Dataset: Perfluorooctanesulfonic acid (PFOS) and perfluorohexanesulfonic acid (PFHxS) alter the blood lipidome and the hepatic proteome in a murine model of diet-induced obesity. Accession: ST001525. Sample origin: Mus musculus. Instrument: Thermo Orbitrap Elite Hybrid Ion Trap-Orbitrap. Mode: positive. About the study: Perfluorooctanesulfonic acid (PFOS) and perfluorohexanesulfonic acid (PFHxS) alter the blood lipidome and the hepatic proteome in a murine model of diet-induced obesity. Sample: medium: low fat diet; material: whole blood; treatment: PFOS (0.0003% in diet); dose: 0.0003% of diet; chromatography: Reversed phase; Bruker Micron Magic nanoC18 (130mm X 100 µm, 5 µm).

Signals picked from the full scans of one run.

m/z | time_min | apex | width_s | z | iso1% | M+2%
736.668 | 4.98 | 8.0e2 | 23 | - | - | -
376.259 | 5.01 | 7.1e3 | 23 | 1 | 24 | -
758.650 | 5.01 | 1.3e3 | 30 | - | - | -
884.617 | 5.01 | 9.8e2 | 63 | - | - | -
430.888 | 5.13 | 1.1e4 | 11 | 1 | 11 | -
434.882 | 5.13 | 3.7e3 | 13 | - | - | -
529.073 | 5.13 | 1.0e3 | 85 | - | - | -
436.879 | 5.13 | 1.0e3 | 12 | - | - | -
852.249 | 5.20 | 9.7e2 | 12 | - | - | -
374.102 | 5.25 | 1.9e3 | 89 | - | - | -
1038.271 | 5.25 | 1.8e3 | 16 | - | - | -
1296.365 | 5.25 | 9.8e2 | 15 | - | - | -
448.099 | 5.25 | 9.7e2 | 60 | - | - | -
670.151 | 5.25 | 8.7e2 | 118 | - | - | -
375.077 | 5.27 | 1.0e3 | 169 | - | - | -
365.136 | 5.29 | 7.4e2 | 24 | - | - | -
1037.269 | 5.33 | 2.2e3 | 15 | - | - | -
836.217 | 5.33 | 8.4e2 | 12 | - | - | -
1001.288 | 5.33 | 7.5e2 | 16 | - | - | -
404.819 | 5.38 | 2.3e3 | 116 | - | - | -
465.143 | 5.40 | 2.3e3 | 125 | - | - | -
576.715 | 5.40 | 8.1e2 | 18 | - | - | -
541.159 | 5.40 | 7.7e2 | 23 | - | - | -
523.140 | 5.43 | 8.8e2 | 16 | - | - | -
469.106 | 5.45 | 8.9e2 | 21 | - | - | -
430.888 | 5.48 | 1.9e4 | 10 | 1 | 11 | 72
452.870 | 5.48 | 4.1e3 | 8 | - | - | -
454.867 | 5.48 | 3.1e3 | 8 | - | - | -
441.298 | 5.48 | 2.4e3 | 98 | - | - | -
450.873 | 5.48 | 2.3e3 | 13 | - | - | -
395.062 | 5.48 | 1.0e3 | 32 | - | - | -
428.891 | 5.54 | 7.9e3 | 10 | - | - | -
434.882 | 5.54 | 6.3e3 | 10 | - | - | -
394.301 | 5.54 | 1.6e3 | 13 | - | - | -
436.879 | 5.54 | 1.4e3 | 10 | - | - | -
469.081 | 5.54 | 1.2e3 | 102 | 1 | 41 | -
688.198 | 5.54 | 1.0e3 | 47 | - | - | -
469.329 | 5.56 | 1.1e3 | 10 | - | - | -
447.346 | 5.56 | 7.1e2 | 17 | - | - | -
587.706 | 5.64 | 1.1e3 | 76 | - | - | -
636.690 | 5.64 | 9.3e2 | 47 | - | - | -
505.749 | 5.71 | 8.9e2 | 15 | - | - | -
647.680 | 5.71 | 8.5e2 | 36 | - | - | -
554.733 | 5.71 | 7.6e2 | 12 | - | - | -
704.646 | 5.73 | 2.1e3 | 78 | - | - | -
576.715 | 5.73 | 1.4e3 | 21 | 1 | 50 | -
808.631 | 5.73 | 1.3e3 | 87 | - | - | -
852.595 | 5.73 | 1.1e3 | 66 | - | - | -
758.650 | 5.73 | 7.8e2 | 37 | - | - | -
786.648 | 5.76 | 1.6e3 | 59 | - | - | -
682.665 | 5.84 | 1.5e3 | 61 | - | - | -
486.776 | 5.84 | 7.1e2 | 46 | - | - | -
565.724 | 5.89 | 1.0e3 | 28 | - | - | -
516.740 | 5.92 | 1.1e3 | 17 | - | - | -
573.707 | 5.92 | 8.3e2 | 31 | - | - | -
874.576 | 5.94 | 1.6e3 | 31 | - | - | -
625.699 | 5.94 | 1.2e3 | 35 | - | - | -
696.663 | 5.94 | 9.0e2 | 17 | - | - | -
658.672 | 5.94 | 7.2e2 | 41 | - | - | -
906.598 | 5.94 | 7.2e2 | 35 | - | - | -
726.628 | 5.96 | 2.6e3 | 68 | - | - | -
666.699 | 5.96 | 2.4e3 | 109 | - | - | -
846.578 | 5.96 | 1.2e3 | 29 | - | - | -
824.596 | 5.96 | 1.1e3 | 36 | - | - | -
655.664 | 5.96 | 1.1e3 | 17 | - | - | -
830.613 | 5.96 | 1.1e3 | 64 | - | - | -
500.804 | 5.99 | 7.4e2 | 31 | - | - | -
868.560 | 6.04 | 1.5e3 | 61 | - | - | -
579.724 | 6.04 | 1.1e3 | 26 | - | - | -
719.611 | 6.04 | 7.2e2 | 60 | - | - | -
546.750 | 6.06 | 2.7e3 | 114 | - | - | -
562.715 | 6.06 | 2.0e3 | 133 | - | - | -
802.614 | 6.06 | 8.8e2 | 44 | - | - | -
688.681 | 6.10 | 2.0e3 | 73 | - | - | -
426.801 | 6.10 | 1.6e3 | 118 | - | - | -
519.749 | 6.10 | 1.0e3 | 23 | - | - | -
548.726 | 6.12 | 9.2e2 | 83 | - | - | -
430.888 | 6.19 | 1.7e4 | 12 | - | - | -
432.885 | 6.19 | 1.5e4 | 12 | 1 | 8 | 40
428.891 | 6.19 | 7.8e3 | 12 | - | - | -
452.870 | 6.19 | 4.6e3 | 7 | - | - | -
454.867 | 6.19 | 4.0e3 | 7 | - | - | -
450.873 | 6.19 | 2.9e3 | 10 | - | - | -
436.879 | 6.19 | 1.4e3 | 20 | - | - | -
608.210 | 6.25 | 8.4e2 | 46 | - | - | -
726.689 | 6.30 | 9.4e2 | 85 | - | - | -
590.714 | 6.33 | 3.4e3 | 72 | - | - | -
584.697 | 6.33 | 2.9e3 | 80 | - | - | -
568.732 | 6.33 | 2.5e3 | 78 | - | - | -
675.692 | 6.33 | 1.4e3 | 62 | - | - | -
442.766 | 6.33 | 1.2e3 | 45 | - | - | -
445.775 | 6.33 | 1.1e3 | 55 | - | - | -
728.624 | 6.33 | 8.1e2 | 39 | - | - | -
799.693 | 6.33 | 7.2e2 | 50 | - | - | -
625.698 | 6.35 | 7.3e2 | 15 | - | - | -
856.647 | 6.40 | 7.2e2 | 22 | - | - | -
710.663 | 6.44 | 1.6e3 | 75 | - | - | -
578.741 | 6.44 | 1.4e3 | 75 | - | - | -
714.716 | 6.44 | 8.7e2 | 132 | - | - | -
720.672 | 6.44 | 7.4e2 | 62 | - | - | -
732.645 | 6.48 | 1.5e3 | 69 | - | - | -
669.675 | 6.48 | 1.4e3 | 64 | - | - | -
584.758 | 6.48 | 1.3e3 | 71 | - | - | -
533.761 | 6.48 | 1.2e3 | 115 | - | - | -
811.606 | 6.48 | 8.8e2 | 64 | - | - | -
690.657 | 6.50 | 7.1e2 | 20 | - | - | -
817.623 | 6.52 | 7.6e2 | 51 | - | - | -
442.827 | 6.61 | 1.1e3 | 83 | - | - | -
436.810 | 6.66 | 7.8e2 | 93 | - | - | -
448.783 | 6.69 | 2.5e3 | 72 | - | - | -
805.710 | 6.69 | 1.1e3 | 43 | - | - | -
452.870 | 6.71 | 4.8e3 | 18 | - | - | -
454.867 | 6.71 | 3.5e3 | 18 | - | - | -
450.873 | 6.71 | 2.4e3 | 18 | - | - | -
456.864 | 6.71 | 1.6e3 | 18 | - | - | -
433.889 | 6.71 | 1.6e3 | 21 | - | - | -
652.145 | 6.75 | 1.8e3 | 43 | - | - | -
469.081 | 6.75 | 9.3e2 | 41 | - | - | -
394.301 | 6.77 | 1.4e3 | 28 | - | - | -
759.222 | 6.77 | 1.3e3 | 18 | - | - | -
689.158 | 6.77 | 1.1e3 | 10 | - | - | -
442.301 | 6.77 | 9.7e2 | 21 | - | - | -
617.137 | 6.77 | 8.6e2 | 38 | - | - | -
528.069 | 6.77 | 8.2e2 | 24 | - | - | -
430.888 | 6.82 | 2.0e4 | 20 | 1 | 9 | 73
428.891 | 6.82 | 9.3e3 | 20 | 1 | 11 | -
434.882 | 6.82 | 6.7e3 | 20 | - | - | -
447.123 | 6.82 | 6.3e3 | 173 | - | - | -
425.287 | 6.82 | 2.4e3 | 32 | 1 | 22 | -
419.315 | 6.82 | 1.7e3 | 34 | 1 | 35 | -
436.879 | 6.82 | 1.4e3 | 18 | - | - | -
469.329 | 6.82 | 9.6e2 | 24 | - | - | -
449.096 | 6.82 | 7.9e2 | 15 | - | - | -
511.779 | 6.88 | 7.6e2 | 64 | - | - | -
572.784 | 6.93 | 1.1e3 | 158 | - | - | -
811.667 | 6.93 | 7.3e2 | 34 | - | - | -
476.199 | 6.95 | 1.2e3 | 32 | - | - | -
597.133 | 6.95 | 1.0e3 | 24 | - | - | -
698.255 | 6.95 | 8.2e2 | 8 | - | - | -
471.096 | 6.95 | 7.9e2 | 29 | - | - | -
550.217 | 6.99 | 1.2e3 | 35 | - | - | -
464.150 | 6.99 | 9.9e2 | 21 | - | - | -
720.733 | 7.09 | 1.4e3 | 52 | - | - | -
527.744 | 7.14 | 8.2e2 | 43 | - | - | -
941.686 | 7.14 | 7.2e2 | 16 | - | - | -
669.735 | 7.26 | 1.4e3 | 106 | - | - | -
663.718 | 7.29 | 1.0e3 | 33 | - | - | -
430.888 | 7.31 | 1.1e4 | 15 | - | - | -
432.885 | 7.31 | 8.7e3 | 15 | - | - | -
428.891 | 7.31 | 5.2e3 | 15 | - | - | -
452.870 | 7.31 | 2.8e3 | 15 | - | - | -
856.707 | 7.34 | 8.8e2 | 71 | - | - | -
454.867 | 7.42 | 1.7e3 | 15 | - | - | -
358.071 | 7.42 | 1.3e3 | 27 | - | - | -
760.219 | 7.49 | 8.3e2 | 26 | - | - | -
517.159 | 7.49 | 7.3e2 | 12 | - | - | -
528.068 | 7.54 | 7.2e2 | 25 | - | - | -
714.776 | 7.67 | 1.5e3 | 172 | - | - | -
618.738 | 7.67 | 8.6e2 | 56 | - | - | -
1071.703 | 7.67 | 7.4e2 | 38 | - | - | -
986.726 | 7.67 | 7.2e2 | 86 | - | - | -
688.682 | 7.67 | 7.2e2 | 15 | - | - | -
878.775 | 7.74 | 8.4e2 | 20 | - | - | -
941.685 | 7.77 | 7.2e2 | 33 | - | - | -
754.713 | 7.79 | 7.5e2 | 106 | - | - | -
799.754 | 7.89 | 1.1e3 | 46 | - | - | -
980.709 | 7.89 | 7.3e2 | 75 | - | - | -
434.882 | 7.91 | 3.8e3 | 9 | - | - | -
452.870 | 7.91 | 2.8e3 | 9 | - | - | -
454.867 | 7.91 | 2.1e3 | 11 | - | - | -
436.880 | 7.91 | 9.1e2 | 11 | - | - | -
430.888 | 7.94 | 1.0e4 | 9 | 1 | 10 | 83
450.873 | 7.94 | 1.4e3 | 17 | - | - | -
469.329 | 7.94 | 7.6e2 | 19 | - | - | -
350.987 | 7.97 | 9.5e2 | 12 | - | - | -
469.106 | 7.97 | 8.6e2 | 12 | - | - | -
481.154 | 8.02 | 7.5e2 | 24 | - | - | -
493.050 | 8.02 | 7.1e2 | 13 | - | - | -
663.779 | 8.11 | 1.5e3 | 117 | - | - | -
404.819 | 8.13 | 7.3e2 | 17 | - | - | -
708.759 | 8.21 | 1.2e3 | 18 | - | - | -
391.829 | 8.23 | 7.6e2 | 143 | - | - | -
799.754 | 8.30 | 1.2e3 | 117 | 1 | 42 | -
929.712 | 8.30 | 7.3e2 | 31 | - | - | -
902.753 | 8.33 | 7.3e2 | 29 | - | - | -
578.801 | 8.44 | 1.4e3 | 232 | - | - | -
850.751 | 8.46 | 9.6e2 | 211 | - | - | -
1008.733 | 8.51 | 7.5e2 | 50 | - | - | -
748.756 | 8.99 | 8.3e2 | 60 | - | - | -
430.888 | 9.03 | 2.6e4 | 6 | - | - | -
432.885 | 9.03 | 1.8e4 | 12 | 1 | 9 | 48
436.879 | 9.03 | 2.0e3 | 12 | - | - | -
429.895 | 9.03 | 1.2e3 | 4 | - | - | -
528.069 | 9.03 | 8.3e2 | 29 | - | - | -
466.141 | 9.03 | 8.1e2 | 30 | - | - | -
1116.744 | 9.06 | 9.8e2 | 75 | - | - | -
902.753 | 9.06 | 7.8e2 | 45 | - | - | -
372.319 | 9.11 | 7.8e2 | 19 | - | - | -
428.891 | 9.13 | 1.2e4 | 12 | - | - | -
452.870 | 9.13 | 6.3e3 | 12 | 1 | 11 | 91
450.873 | 9.13 | 3.9e3 | 7 | - | - | -
431.891 | 9.13 | 2.2e3 | 14 | - | - | -
456.864 | 9.13 | 1.9e3 | 14 | - | - | -
447.915 | 9.13 | 8.0e2 | 11 | - | - | -
527.804 | 9.17 | 9.9e2 | 142 | - | - | -
375.102 | 9.22 | 9.1e2 | 7 | - | - | -
637.093 | 9.26 | 7.9e2 | 16 | - | - | -
981.714 | 9.26 | 7.3e2 | 21 | - | - | -
630.804 | 9.29 | 7.8e2 | 83 | - | - | -
464.150 | 9.39 | 8.7e2 | 16 | - | - | -
1195.765 | 9.39 | 8.3e2 | 61 | - | - | -
402.964 | 9.39 | 7.2e2 | 21 | - | - | -
430.888 | 9.41 | 1.9e4 | 7 | 1 | 8 | 76
428.891 | 9.41 | 8.4e3 | 7 | - | - | -
434.882 | 9.41 | 6.6e3 | 7 | - | - | -
452.870 | 9.41 | 4.2e3 | 7 | - | - | -
454.867 | 9.41 | 3.4e3 | 7 | - | - | -
450.873 | 9.41 | 2.2e3 | 7 | - | - | -
436.879 | 9.41 | 1.5e3 | 9 | - | - | -
839.782 | 9.44 | 1.0e3 | 43 | - | - | -
588.855 | 9.44 | 9.6e2 | 46 | - | - | -
845.799 | 9.46 | 1.3e3 | 44 | - | - | -
366.109 | 9.46 | 7.5e2 | 18 | - | - | -
742.800 | 9.48 | 1.3e3 | 91 | - | - | -
878.775 | 9.48 | 1.2e3 | 84 | - | - | -
606.825 | 9.48 | 1.2e3 | 91 | - | - | -
1053.773 | 9.52 | 1.5e3 | 49 | - | - | -
1059.789 | 9.52 | 1.4e3 | 35 | - | - | -
929.772 | 9.52 | 1.3e3 | 120 | - | - | -
715.781 | 9.52 | 1.1e3 | 114 | - | - | -
612.782 | 9.52 | 1.0e3 | 111 | - | - | -
379.916 | 9.52 | 8.7e2 | 41 | - | - | -
1240.746 | 9.52 | 8.2e2 | 50 | - | - | -
844.734 | 9.52 | 7.6e2 | 62 | - | - | -
452.881 | 9.57 | 4.0e3 | 119 | - | - | -
844.794 | 9.57 | 2.0e3 | 84 | - | - | -
838.777 | 9.57 | 1.5e3 | 115 | - | - | -
703.807 | 9.57 | 1.0e3 | 79 | - | - | -
766.778 | 9.57 | 7.8e2 | 133 | - | - | -
1110.787 | 9.59 | 1.4e3 | 43 | - | - | -
1059.731 | 9.59 | 1.2e3 | 33 | - | - | -
385.873 | 9.59 | 9.5e2 | 44 | - | - | -
754.805 | 9.59 | 9.4e2 | 44 | - | - | -
866.801 | 9.59 | 8.7e2 | 47 | - | - | -
429.895 | 9.59 | 7.5e2 | 8 | - | - | -
974.752 | 9.63 | 1.4e3 | 69 | - | - | -
935.729 | 9.63 | 1.1e3 | 57 | - | - | -
793.737 | 9.63 | 9.3e2 | 71 | - | - | -
896.797 | 9.63 | 9.3e2 | 76 | - | - | -
884.731 | 9.63 | 7.1e2 | 91 | - | - | -
453.880 | 9.66 | 9.2e2 | 82 | - | - | -
1110.727 | 9.66 | 8.5e2 | 32 | - | - | -
1189.749 | 9.66 | 8.4e2 | 83 | - | - | -
708.819 | 9.69 | 2.6e3 | 112 | - | - | -
436.870 | 9.69 | 2.1e3 | 97 | - | - | -
476.842 | 9.69 | 1.0e3 | 57 | - | - | -
851.756 | 9.69 | 9.4e2 | 78 | - | - | -
537.858 | 9.69 | 9.3e2 | 44 | - | - | -
872.757 | 9.69 | 9.3e2 | 80 | - | - | -
566.828 | 9.75 | 2.7e3 | 35 | 1 | 27 | -
702.802 | 9.75 | 2.0e3 | 109 | - | - | -
980.769 | 9.75 | 1.2e3 | 125 | 1 | 81 | -
730.826 | 9.75 | 1.2e3 | 34 | - | - | -
600.808 | 9.75 | 9.0e2 | 35 | - | - | -
376.899 | 9.75 | 8.8e2 | 75 | - | - | -
1008.733 | 9.75 | 8.6e2 | 29 | - | - | -
696.846 | 9.77 | 3.3e3 | 64 | - | - | -
572.845 | 9.77 | 2.7e3 | 140 | 1 | 37 | -
781.823 | 9.77 | 2.4e3 | 43 | - | - | -
645.849 | 9.77 | 2.3e3 | 38 | - | - | -
793.797 | 9.77 | 2.3e3 | 111 | - | - | -
651.805 | 9.77 | 2.0e3 | 81 | - | - | -
787.779 | 9.77 | 1.7e3 | 57 | - | - | -
430.853 | 9.77 | 1.4e3 | 22 | - | - | -
657.762 | 9.77 | 1.3e3 | 30 | - | - | -
600.868 | 9.77 | 1.3e3 | 50 | - | - | -
618.830 | 9.77 | 8.7e2 | 104 | - | - | -
515.831 | 9.77 | 8.0e2 | 48 | - | - | -
787.841 | 9.79 | 2.9e3 | 71 | - | - | -
832.821 | 9.79 | 2.7e3 | 44 | 1 | 22 | -
702.863 | 9.79 | 2.4e3 | 62 | - | - | -
657.822 | 9.79 | 2.4e3 | 119 | 1 | 35 | -
651.866 | 9.79 | 2.3e3 | 58 | - | - | -
521.848 | 9.79 | 2.3e3 | 99 | - | - | -
968.795 | 9.79 | 1.7e3 | 58 | - | - | -
923.755 | 9.79 | 1.5e3 | 87 | 1 | 35 | -
709.824 | 9.79 | 1.2e3 | 71 | - | - | -
1002.776 | 9.79 | 8.2e2 | 73 | - | - | -
742.739 | 9.79 | 7.9e2 | 31 | - | - | -
685.845 | 9.79 | 7.6e2 | 24 | - | - | -
1201.723 | 9.79 | 7.6e2 | 59 | - | - | -
760.822 | 9.82 | 1.1e3 | 68 | - | - | -
930.777 | 9.82 | 8.1e2 | 30 | - | - | -
838.838 | 9.84 | 2.6e3 | 79 | - | - | -
794.801 | 9.84 | 9.6e2 | 48 | - | - | -
1144.768 | 9.84 | 7.8e2 | 32 | - | - | -
365.105 | 9.87 | 4.7e3 | 100 | - | - | -
923.815 | 9.87 | 1.8e3 | 52 | - | - | -
736.843 | 9.87 | 1.7e3 | 56 | - | - | -
974.812 | 9.87 | 1.7e3 | 57 | - | - | -
872.818 | 9.87 | 1.5e3 | 52 | - | - | -
1008.793 | 9.87 | 1.1e3 | 56 | - | - | -
1065.747 | 9.87 | 1.1e3 | 106 | - | - | -
1104.771 | 9.87 | 1.0e3 | 59 | - | - | -
470.850 | 9.87 | 8.8e2 | 61 | - | - | -
624.847 | 9.87 | 8.5e2 | 35 | - | - | -
566.812 | 9.87 | 7.9e2 | 45 | - | - | -
917.798 | 9.89 | 1.8e3 | 41 | - | - | -
736.783 | 9.89 | 8.5e2 | 134 | - | - | -
433.889 | 10.00 | 1.2e3 | 10 | - | - | -
417.040 | 10.00 | 9.8e2 | 38 | - | - | -
449.096 | 10.10 | 8.5e2 | 52 | - | - | -
684.203 | 10.20 | 2.1e4 | 75 | - | - | -
393.083 | 10.20 | 1.3e4 | 313 | 1 | 22 | -
578.126 | 10.20 | 6.0e3 | 1491 | - | - | -
668.176 | 10.20 | 5.8e3 | 98 | - | - | -
759.222 | 10.20 | 3.0e3 | 47 | - | - | -
687.200 | 10.20 | 2.7e3 | 47 | 1 | 39 | -
760.219 | 10.20 | 2.4e3 | 9 | 1 | 40 | -
652.145 | 10.20 | 2.0e3 | 161 | - | - | -
653.143 | 10.20 | 1.6e3 | 38 | - | - | -
670.173 | 10.20 | 1.5e3 | 69 | - | - | -
690.158 | 10.20 | 1.3e3 | 35 | - | - | -
742.195 | 10.24 | 2.2e3 | 126 | 1 | 73 | -
580.123 | 10.24 | 1.9e3 | 16 | - | - | -
691.155 | 10.24 | 1.0e3 | 20 | - | - | -
597.152 | 10.26 | 1.1e3 | 89 | - | - | -
481.834 | 10.26 | 8.6e2 | 45 | - | - | -
403.305 | 10.30 | 7.2e2 | 24 | - | - | -
533.191 | 10.35 | 2.2e3 | 448 | - | - | -
582.102 | 10.37 | 1.4e3 | 108 | - | - | -
523.114 | 10.37 | 1.0e3 | 47 | - | - | -
421.329 | 10.37 | 1.0e3 | 75 | - | - | -
363.022 | 10.41 | 8.8e2 | 54 | - | - | -
527.069 | 10.43 | 2.8e3 | 384 | 1 | 45 | -
358.071 | 10.43 | 1.8e3 | 225 | - | - | -
375.077 | 10.43 | 1.1e3 | 73 | - | - | -
374.080 | 10.47 | 1.4e3 | 102 | - | - | -
492.052 | 10.47 | 1.2e3 | 92 | 1 | 49 | -
541.159 | 10.47 | 7.6e2 | 91 | - | - | -
480.727 | 10.47 | 7.3e2 | 12 | - | - | -
601.087 | 10.52 | 2.3e3 | 426 | - | - | -
654.124 | 10.52 | 1.3e3 | 511 | - | - | -
566.071 | 10.52 | 9.0e2 | 50 | - | - | -
402.982 | 10.52 | 7.7e2 | 73 | - | - | -
376.259 | 10.54 | 8.3e2 | 34 | - | - | -
432.090 | 10.57 | 1.9e3 | 18 | - | - | -
359.240 | 10.57 | 1.1e3 | 52 | - | - | -
609.207 | 10.57 | 8.1e2 | 46 | - | - | -
455.313 | 10.57 | 8.0e2 | 53 | - | - | -
540.166 | 10.57 | 7.4e2 | 39 | - | - | -
370.121 | 10.57 | 7.3e2 | 69 | - | - | -
670.151 | 10.59 | 1.2e3 | 32 | - | - | -
744.193 | 10.62 | 8.2e2 | 163 | - | - | -
432.068 | 10.64 | 1.0e3 | 130 | - | - | -
600.868 | 10.67 | 8.0e2 | 35 | - | - | -
626.233 | 10.67 | 7.7e2 | 64 | - | - | -
464.150 | 10.70 | 1.2e3 | 30 | - | - | -
517.160 | 10.70 | 7.6e2 | 30 | - | - | -
730.827 | 10.76 | 8.2e2 | 30 | - | - | -
524.133 | 11.17 | 8.3e2 | 66 | - | - | -
352.055 | 11.20 | 1.0e3 | 48 | - | - | -
602.088 | 11.23 | 1.3e3 | 97 | - | - | -
354.057 | 11.29 | 8.4e2 | 41 | - | - | -
353.057 | 11.29 | 8.2e2 | 21 | - | - | -
540.167 | 11.29 | 7.5e2 | 18 | - | - | -
470.332 | 11.32 | 8.0e2 | 111 | - | - | -
376.899 | 11.34 | 7.6e2 | 54 | - | - | -
681.228 | 11.48 | 1.0e3 | 13 | - | - | -
389.251 | 11.56 | 1.0e3 | 12 | - | - | -
454.867 | 11.59 | 3.3e3 | 20 | - | - | -
456.864 | 11.59 | 1.5e3 | 47 | - | - | -
433.889 | 11.59 | 1.1e3 | 44 | - | - | -
431.891 | 11.59 | 1.1e3 | 19 | - | - | -
389.069 | 11.63 | 7.5e2 | 15 | - | - | -
923.815 | 11.72 | 1.2e3 | 48 | - | - | -
509.874 | 11.72 | 8.4e2 | 40 | - | - | -
872.818 | 11.79 | 9.3e2 | 92 | - | - | -
566.812 | 11.79 | 7.5e2 | 32 | - | - | -
844.794 | 11.79 | 7.1e2 | 74 | - | - | -
523.140 | 11.88 | 8.8e2 | 24 | - | - | -
483.133 | 11.91 | 8.6e2 | 72 | - | - | -
629.191 | 11.91 | 8.2e2 | 29 | - | - | -
1053.773 | 11.94 | 7.1e2 | 30 | - | - | -
389.251 | 12.06 | 1.3e3 | 20 | - | - | -
354.285 | 12.06 | 7.4e2 | 18 | - | - | -
419.031 | 12.10 | 7.2e2 | 55 | - | - | -
454.867 | 12.23 | 4.5e3 | 24 | - | - | -
430.888 | 12.49 | 2.1e4 | 14 | - | - | -
434.882 | 12.49 | 7.0e3 | 14 | - | - | -
429.894 | 12.49 | 9.9e2 | 41 | - | - | -
671.152 | 12.57 | 7.3e2 | 112 | - | - | -
522.113 | 12.65 | 1.9e3 | 271 | - | - | -
466.140 | 12.65 | 1.2e3 | 425 | - | - | -
581.102 | 12.68 | 3.3e3 | 619 | - | - | -
363.069 | 12.68 | 2.0e3 | 16 | - | - | -
523.140 | 12.68 | 9.6e2 | 32 | - | - | -
481.154 | 12.73 | 1.5e3 | 424 | - | - | -
529.073 | 12.73 | 1.2e3 | 198 | - | - | -
541.158 | 12.84 | 7.5e2 | 24 | - | - | -
